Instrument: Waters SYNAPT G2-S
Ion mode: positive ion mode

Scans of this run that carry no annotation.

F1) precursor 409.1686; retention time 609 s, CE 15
mass rel_int
409.168 100.0
275.825 2.2
379.154 1.8
380.151 1.7
290.112 1.7
112.982 1.5
213.086 1.3
353.002 1.3
303.227 1.1
349.144 1.0
138.093 0.9
254.018 0.9
269.128 0.9
369.107 0.7
302.813 0.7
243.119 0.6
323.119 0.6

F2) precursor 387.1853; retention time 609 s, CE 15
mass rel_int
105.063 100.0
79.047 21.7
105.056 13.0
106.066 9.5
104.053 9.4
77.033 5.9
149.020 4.9
195.028 4.4
345.209 4.2
123.112 3.9
279.252 3.5
349.144 3.1
105.111 3.1
206.998 3.0
179.027 2.6
103.050 2.3
173.057 2.2
257.824 2.1
159.057 1.7
184.847 1.6
255.065 1.6

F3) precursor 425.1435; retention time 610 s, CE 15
mass rel_int
425.146 100.0
285.935 20.6
168.019 17.1
280.818 17.1
216.124 14.7
203.080 12.7
353.081 12.5
384.726 12.0
199.235 11.8
396.189 11.3
211.052 10.8
393.795 10.5
188.794 10.3
259.271 10.3
415.246 10.0
343.126 9.8
342.102 9.3
90.043 9.0
385.462 8.8
141.963 8.6
193.042 8.3
73.983 8.1

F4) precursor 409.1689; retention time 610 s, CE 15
mass rel_int
409.168 100.0
220.794 2.8
359.181 2.7
349.185 2.5
213.967 1.8
211.808 1.7
289.107 1.7
323.055 1.7
326.809 1.6
379.210 1.5
293.031 1.5
323.869 1.5
244.071 1.4
371.231 1.4
394.880 1.3
105.061 1.2
345.999 1.2
150.089 1.1
281.174 1.1
309.809 1.1
231.211 1.0
337.124 1.0

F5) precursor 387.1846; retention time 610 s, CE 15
mass rel_int
105.063 100.0
217.133 20.3
149.020 16.0
219.068 12.3
305.157 11.7
318.975 11.1
119.043 10.0
345.206 10.0
152.023 8.0
227.910 7.7
79.048 7.4
217.800 7.1
263.132 7.1
373.196 7.1
142.075 6.3
379.829 6.3
241.010 6.0
77.030 5.4
173.040 5.4
215.035 4.6
303.742 4.6
197.025 4.3

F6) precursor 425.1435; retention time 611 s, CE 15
mass rel_int
425.146 100.0
192.807 23.1
310.015 13.6
74.013 11.6
135.989 11.6
212.041 11.6
116.055 8.8
178.082 8.0
95.958 7.2
270.911 7.2
294.807 7.2
155.978 6.0

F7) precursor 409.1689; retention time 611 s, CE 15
mass rel_int
409.170 100.0
289.311 2.9
113.054 2.9
325.030 1.4
340.141 1.3
181.058 1.2
293.126 1.0
330.819 0.9
289.097 0.9

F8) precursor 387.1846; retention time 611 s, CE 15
mass rel_int
105.063 100.0
105.060 35.6
225.108 26.3
193.830 19.1
320.127 15.5
161.074 14.7
168.864 14.7
105.037 14.3
119.042 13.9
189.029 11.2
106.065 9.6
175.107 9.6
371.197 9.6
151.006 8.8
303.901 8.8
274.785 8.0
242.000 7.6
270.133 7.6
289.160 6.4
72.942 6.0
179.029 6.0
241.792 6.0

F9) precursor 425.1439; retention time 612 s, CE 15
mass rel_int
425.141 100.0
220.000 98.0
208.840 73.7
202.049 62.6
341.760 57.6
414.162 52.5
419.067 51.5
270.885 49.5
402.342 47.5
300.827 45.5
113.973 43.4
133.999 43.4
101.880 42.4
351.718 40.4
77.083 40.4
142.080 39.4
206.079 38.4
245.770 36.4
411.993 36.4
187.828 35.4
283.098 35.4
256.984 34.4

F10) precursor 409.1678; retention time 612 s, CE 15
mass rel_int
409.167 100.0
316.266 38.5
158.159 9.3
266.767 8.5
150.937 7.2
219.117 7.2
401.721 7.2
200.010 6.3
257.107 6.3
261.228 5.9
205.030 5.4
282.897 5.4
195.939 5.2
260.966 5.2
368.225 5.2
301.340 5.0
328.797 5.0
312.053 4.8
364.811 4.6
309.763 4.3
254.817 4.1
324.173 4.1

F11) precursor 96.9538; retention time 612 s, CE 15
mass rel_int
81.115 100.0

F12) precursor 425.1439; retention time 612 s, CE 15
mass rel_int
105.064 100.0
285.087 77.8
195.031 61.1
425.143 61.1
338.083 50.0
305.764 47.2
228.096 41.7
383.309 34.7
252.815 31.9
309.762 29.2
225.087 26.4
227.058 26.4
289.142 26.4
342.999 26.4
369.056 26.4
303.180 23.6
196.217 22.2
212.046 22.2
324.133 20.8
173.087 19.4
